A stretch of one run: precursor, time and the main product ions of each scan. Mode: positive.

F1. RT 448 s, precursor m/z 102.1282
strong (>30%): 60.0482 60.0850 102.1298
weak (<5%): 58.0684 84.0856

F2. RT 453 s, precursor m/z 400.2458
strong (>30%): 88.1134 400.2507
medium (5-30%): 271.1557 300.1588 383.2797
weak (<5%): 88.0778 199.0784

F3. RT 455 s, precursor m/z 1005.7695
strong (>30%): 615.4976 1005.7713
medium (5-30%): 413.2662 809.6447 810.6491
weak (<5%): 835.6685 945.5560 945.6096

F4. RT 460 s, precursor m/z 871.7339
strong (>30%): 813.6809
medium (5-30%): 184.0731 871.7347
weak (<5%): 811.6546

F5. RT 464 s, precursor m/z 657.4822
strong (>30%): 657.4789
medium (5-30%): 309.0440 310.0478 580.3447 592.3752 622.4235 640.4328
weak (<5%): 59.0617 224.9491 252.9819 282.0134 298.0034 325.0453 550.2681 592.3452 592.4006

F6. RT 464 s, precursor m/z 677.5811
strong (>30%): 677.5840
medium (5-30%): 59.0633 579.5247 617.1792
weak (<5%): 558.1660 617.1508 617.2093

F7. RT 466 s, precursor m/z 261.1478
strong (>30%): 88.1101 98.9757 99.9802 140.0023 158.9973 160.0022 160.0370
medium (5-30%): 102.1279 141.0079 155.1874 159.0218 201.0242 201.0702

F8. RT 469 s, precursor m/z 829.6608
strong (>30%): 184.0733 823.6636
medium (5-30%): 185.0755 640.5932 652.5884 764.5827 770.5682 776.5903 809.6533 811.6866 827.0704
weak (<5%): 186.0784 666.6324 667.6321 786.5433 821.7273 822.7026 824.6498

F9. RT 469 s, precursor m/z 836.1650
strong (>30%): 652.5970 776.5897
medium (5-30%): 653.6096 777.5935 836.1560
weak (<5%): 612.6003 832.9888

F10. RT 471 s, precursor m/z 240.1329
strong (>30%): 127.0862 240.1366
medium (5-30%): 85.0409 149.0275 195.1234 198.0898 198.1266 223.1551
weak (<5%): 59.0542 73.0305 84.0839 88.1167 111.0546 153.1011 157.1374 177.0546 180.0728 223.1167

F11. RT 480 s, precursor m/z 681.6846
strong (>30%): 664.4534 681.6815
medium (5-30%): 88.1137 495.2646 496.2646 552.3243 576.5629 594.5780 608.3873
weak (<5%): 59.0615 236.2346 607.3939

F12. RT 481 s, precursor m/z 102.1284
strong (>30%): 60.0478 60.0846 102.1292
weak (<5%): 57.0729 58.0686 74.0993

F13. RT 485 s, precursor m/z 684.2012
strong (>30%): 684.1999
medium (5-30%): 341.0160 355.0702 429.0911
weak (<5%): 147.0708 207.0342 221.0846 267.0004 281.0489 295.1053 309.0474 400.9904 413.2794 489.0717 569.4247 616.1752 638.1519 648.6410

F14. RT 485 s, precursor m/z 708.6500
strong (>30%): 88.1134 603.5875
medium (5-30%): 89.1149 262.2560 593.5078 607.4096 621.6000 663.4598 690.5086 691.4495
weak (<5%): 100.1175 551.2968 575.4828 591.5989 602.5634 631.5301 664.5573 667.2305

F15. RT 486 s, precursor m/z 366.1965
strong (>30%): 88.1143 279.0931
medium (5-30%): 181.0673 201.0469 279.1757 331.2448 349.2953
weak (<5%): 349.2320

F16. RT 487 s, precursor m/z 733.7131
strong (>30%): 733.7101
medium (5-30%): 88.1130 628.5996 646.6027
weak (<5%): 184.0706 184.0790 185.0746 262.2515 370.3551 634.5953 646.5764

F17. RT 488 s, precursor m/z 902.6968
strong (>30%): 815.6937 902.6849
medium (5-30%): 184.0728 843.6097

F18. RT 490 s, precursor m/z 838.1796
strong (>30%): 654.6136 778.6049 779.6057 838.1800
medium (5-30%): 655.6148

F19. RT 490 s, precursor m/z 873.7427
strong (>30%): 815.6945
medium (5-30%): 184.0740 873.7490

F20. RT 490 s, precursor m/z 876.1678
strong (>30%): 816.5848 837.6724 876.1691
medium (5-30%): 654.6028 655.6153 692.6002 778.6077 779.6019 815.6068 816.6269 817.6031 817.6915 838.6979 846.1627 853.6370 874.6490
weak (<5%): 184.0721 817.5629

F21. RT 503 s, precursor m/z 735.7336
strong (>30%): 735.7294
medium (5-30%): 88.1136 630.6170 648.6288
weak (<5%): 102.1289 184.0721 252.2712 264.2664 413.2644 610.2503 612.6208 733.4103

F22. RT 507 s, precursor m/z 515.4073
strong (>30%): 143.0146 329.2081 413.2646 414.2741 515.4063
medium (5-30%): 88.1134 89.1194 115.0220 125.1089 143.0300
weak (<5%): 55.0186 55.0232

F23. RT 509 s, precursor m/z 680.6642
strong (>30%): 663.4537 680.6650
medium (5-30%): 59.0637 495.2627 551.3263 607.3823
weak (<5%): 383.3126 439.2039 575.5023 604.5952 662.6417 670.6044

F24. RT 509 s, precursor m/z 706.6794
strong (>30%): 706.6747
medium (5-30%): 59.0634
weak (<5%): 88.1113 335.2202 337.2259 370.3598 377.2473 413.2727 629.5375 630.6047 630.6269 689.3983 689.5781

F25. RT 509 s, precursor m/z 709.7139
strong (>30%): 709.7125
medium (5-30%): 88.1136 604.5984
weak (<5%): 236.2352 586.5855 622.6057 691.4399 692.4664

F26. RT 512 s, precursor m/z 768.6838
strong (>30%): 768.6815
medium (5-30%): 88.1133
weak (<5%): 184.0723 282.2797 308.2957 389.3065 579.5319 627.5269 653.5450 670.6148 686.5730 708.5695 751.5139 766.2263

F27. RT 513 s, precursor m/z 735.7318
strong (>30%): 735.7307
medium (5-30%): 88.1138 630.6130 648.6261
weak (<5%): 262.2542 612.6038 618.6231

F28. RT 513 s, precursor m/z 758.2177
strong (>30%): 758.2169
medium (5-30%): 281.0500 341.0211 429.0879 503.1057
weak (<5%): 147.0656 184.0727 207.0334 221.0836 266.9985 295.1041 326.9690 355.0682 415.0346 741.1918 755.8193

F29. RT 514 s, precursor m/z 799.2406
strong (>30%): 799.2446
medium (5-30%): 59.0633 149.0234 391.2823 392.2861
weak (<5%): 59.0712 71.0859 150.0250 167.0361 262.1498 279.1525 408.3056 694.9430 737.3926 737.4251 739.1144 739.1432

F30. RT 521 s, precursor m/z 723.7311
strong (>30%): 723.7296
medium (5-30%): 88.1136 618.6131 636.6232
weak (<5%): 250.2529 264.2693 369.3510 370.3546 600.6006 624.6283 663.4415 706.4934

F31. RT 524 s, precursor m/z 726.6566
strong (>30%): 726.6506
medium (5-30%): 88.1134 685.4400
weak (<5%): 308.2967 310.3034 335.1313 336.1306 357.1983 358.2137 369.3519 370.3701 413.2676 414.2699 543.4918 602.7108 690.6071 709.4841 709.5137

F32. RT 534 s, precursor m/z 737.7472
strong (>30%): 88.1136 737.7449
medium (5-30%): 632.6287 650.6411
weak (<5%): 264.2683 614.6223 702.5756

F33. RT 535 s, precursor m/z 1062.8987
strong (>30%): 672.6226 1062.8940
medium (5-30%): 413.2622

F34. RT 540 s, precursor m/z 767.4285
strong (>30%): 767.4307
medium (5-30%): 709.3775
weak (<5%): 88.1134 693.3459

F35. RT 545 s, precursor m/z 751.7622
strong (>30%): 751.7588
medium (5-30%): 88.1135 646.6463 664.6568
weak (<5%): 264.2679 628.6437 652.6550

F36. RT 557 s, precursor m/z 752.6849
strong (>30%): 752.6835
medium (5-30%): 88.1133
weak (<5%): 89.1156 361.2814 665.5380 692.4860 711.3680 711.3836 717.5648 717.5958 717.6935 735.5076

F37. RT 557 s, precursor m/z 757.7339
strong (>30%): 757.7309
medium (5-30%): 100.1140 184.0755 697.5457 697.5991 739.6320 739.7203
weak (<5%): 88.1158 264.2670 282.2749 337.2330 389.2600 610.8323 645.5170 656.5709 670.6176 697.3380 740.5102

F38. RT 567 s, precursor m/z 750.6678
strong (>30%): 88.1131 750.6661
medium (5-30%): 549.4837
weak (<5%): 451.3765 477.3812 479.4162 493.4186 505.4097 709.3778 715.5807 748.1590

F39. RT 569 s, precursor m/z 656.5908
strong (>30%): 369.3497 656.5872
medium (5-30%): 309.0455 439.3770 591.3707 621.4195 639.5711
weak (<5%): 271.2257 495.4353 639.4257

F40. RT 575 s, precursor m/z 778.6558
strong (>30%): 743.6172 778.6552
medium (5-30%): 221.0477 461.2899 473.3271 725.6052 761.6293
weak (<5%): 237.0416 489.3241 491.3364 713.5683 731.5782

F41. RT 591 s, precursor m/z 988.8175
strong (>30%): 988.8260
medium (5-30%): 88.1132 824.6702 907.5245
weak (<5%): 669.2813 821.4753 823.6693 839.5180 863.5561 881.5723 893.4963 893.5306 903.7293 923.5575 925.5407 953.5756 953.6076 971.6320

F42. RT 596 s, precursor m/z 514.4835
strong (>30%): 88.1138 514.4814
weak (<5%): 116.1403 413.2618

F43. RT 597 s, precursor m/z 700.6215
strong (>30%): 683.5941 700.6224
medium (5-30%): 143.0158 413.3076
weak (<5%): 602.5195

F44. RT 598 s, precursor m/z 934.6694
strong (>30%): 849.6873 876.7091 934.6646
weak (<5%): 899.7682 917.7596

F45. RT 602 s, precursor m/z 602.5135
strong (>30%): 88.1135 602.5181
weak (<5%): 280.2604 600.6228

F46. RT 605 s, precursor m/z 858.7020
strong (>30%): 559.4692 561.4848 563.5012 585.4858 599.4998 601.5153 841.7244
medium (5-30%): 261.2201 337.2724 339.2873 573.4839 575.4974 577.5147 587.5009 823.7150
weak (<5%): 243.2092 571.4695 589.5195

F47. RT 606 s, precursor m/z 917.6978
strong (>30%): 88.1135 917.6916
medium (5-30%): 89.1165 851.7152

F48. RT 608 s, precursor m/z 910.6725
strong (>30%): 613.5151 852.7120 893.7475 910.6683
medium (5-30%): 565.5114 587.5022 597.4885 599.5018 601.5187 611.4897 615.5217 625.5181 651.5284 825.6865
weak (<5%): 563.4925 564.5129 863.5815 892.8406

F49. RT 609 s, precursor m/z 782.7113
strong (>30%): 509.4532 523.4687 537.4874 782.7187
medium (5-30%): 495.4390 551.5056
weak (<5%): 184.0719 481.4213 565.5168

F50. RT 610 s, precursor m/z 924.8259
strong (>30%): 601.5178 602.5219 603.5250 624.5039 625.5120 627.5235 907.7640
medium (5-30%): 339.2888 340.2940 576.5051 577.5121 604.5370 605.5403 623.4983 626.5220 650.5233 651.5248 889.7595

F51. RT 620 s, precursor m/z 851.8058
strong (>30%): 550.4899 551.4930 552.4985 553.5076 576.5049 577.5094 578.5123 579.5226
medium (5-30%): 549.4843 554.5106 575.5001 580.5248 604.5371 605.5402 606.5411 834.7486

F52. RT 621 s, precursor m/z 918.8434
strong (>30%): 88.1139 613.8905 918.8402
medium (5-30%): 614.8907
weak (<5%): 612.8825

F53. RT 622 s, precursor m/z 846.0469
strong (>30%): 201.0372 546.5400 600.5112

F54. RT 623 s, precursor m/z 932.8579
strong (>30%): 932.8536
medium (5-30%): 102.1286
weak (<5%): 74.0984 88.1130 603.5406

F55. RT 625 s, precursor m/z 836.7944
strong (>30%): 537.4860 563.5012 577.5172
medium (5-30%): 549.4858 551.5023 565.5164 591.5307

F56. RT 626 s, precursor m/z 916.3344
strong (>30%): 611.8766 612.8832 916.3333
medium (5-30%): 613.8889
weak (<5%): 610.8701 614.8909

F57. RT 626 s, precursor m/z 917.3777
strong (>30%): 612.8815 613.8879
medium (5-30%): 611.8754 614.8933

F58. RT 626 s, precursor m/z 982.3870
strong (>30%): 982.3907
medium (5-30%): 88.1133 100.1162 602.5112 604.5460 965.7335
weak (<5%): 341.0078 355.0583 355.0817 603.5180 678.5515 700.5389 880.7557 897.7888 924.2664 979.1838

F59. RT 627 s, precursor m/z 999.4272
strong (>30%): 999.4208
medium (5-30%): 102.1308 931.7723
weak (<5%): 88.1206 100.1114 116.1506 485.2750 604.5336 613.8633 678.5901 729.4963 841.7385 879.7361 879.7507 905.7568 917.2384 917.7407 946.7152

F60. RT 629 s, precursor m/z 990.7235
strong (>30%): 905.7516 990.7241
medium (5-30%): 932.7715
weak (<5%): 829.7117 908.7606 946.7565

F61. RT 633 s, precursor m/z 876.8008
strong (>30%): 577.5128 603.5280 876.7921
medium (5-30%): 265.2517 575.4999 578.5327 579.0901 579.4533 605.5291 859.7679
weak (<5%): 339.2882 578.9028 873.9961

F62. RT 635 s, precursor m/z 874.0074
strong (>30%): 575.4985 576.4979 599.4957 600.5021 856.8472
medium (5-30%): 573.4836 574.4786 576.5673 576.6061 577.5166 578.5303 601.5086 602.4973 602.5226 786.5897 856.7299 856.7589 856.7839

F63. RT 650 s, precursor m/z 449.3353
strong (>30%): 59.0630 449.3366
medium (5-30%): 102.1276
weak (<5%): 365.2090

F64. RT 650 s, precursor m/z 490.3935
strong (>30%): 100.1137
medium (5-30%): 83.0879 88.1148 149.0302 324.1600 369.3528 370.3556
weak (<5%): 102.1315

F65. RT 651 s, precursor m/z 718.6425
strong (>30%): 369.3510 718.6401
medium (5-30%): 397.3835 603.5342 658.6053
weak (<5%): 233.2244 259.2428 395.3594 701.4916

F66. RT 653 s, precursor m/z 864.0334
strong (>30%): 563.5374 564.5403 590.5572 846.7941
medium (5-30%): 577.5116 578.5182 589.5534
weak (<5%): 576.4980

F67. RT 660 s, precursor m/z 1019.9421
strong (>30%): 369.3503 1019.9452
medium (5-30%): 937.8101
weak (<5%): 649.5963 651.5948 731.6439 737.6884 737.7120 911.8156 960.1343

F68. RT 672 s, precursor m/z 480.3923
strong (>30%): 88.1137 89.1169 480.3944
weak (<5%): 90.1200

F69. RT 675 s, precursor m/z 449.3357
strong (>30%): 59.0633 449.3382
medium (5-30%): 102.1279
weak (<5%): 88.1099 350.3443 366.1743 389.2055 432.2950

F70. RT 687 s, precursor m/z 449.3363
strong (>30%): 59.0632 449.3381
weak (<5%): 102.1287

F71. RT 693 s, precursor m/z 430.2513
strong (>30%): 88.1136 102.1288 430.2484
medium (5-30%): 165.0918 166.0938
weak (<5%): 205.1235 311.2886 325.9432 333.2997 344.9807 384.3363 395.2904 412.3587 413.3476

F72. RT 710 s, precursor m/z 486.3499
strong (>30%): 88.1135 486.3546
weak (<5%): 59.0627 102.1297 399.2366 399.2556

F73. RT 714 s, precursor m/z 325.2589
strong (>30%): 88.1137 325.2620
medium (5-30%): 208.1695 223.1077 238.1548 242.1858 264.9893 283.1798
weak (<5%): 84.0824 127.0871 196.1450 224.1408 224.1772 308.2581

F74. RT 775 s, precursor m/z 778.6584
strong (>30%): 743.6182 778.6547
medium (5-30%): 221.0466 461.2895 473.3277 725.6046 761.6290
weak (<5%): 237.0420 489.3210 491.3373 713.5737 731.5836 760.6437

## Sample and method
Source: Homo sapiens
Treatment: rest
Clinical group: scleroderma with PAH
Material: plasma
Method: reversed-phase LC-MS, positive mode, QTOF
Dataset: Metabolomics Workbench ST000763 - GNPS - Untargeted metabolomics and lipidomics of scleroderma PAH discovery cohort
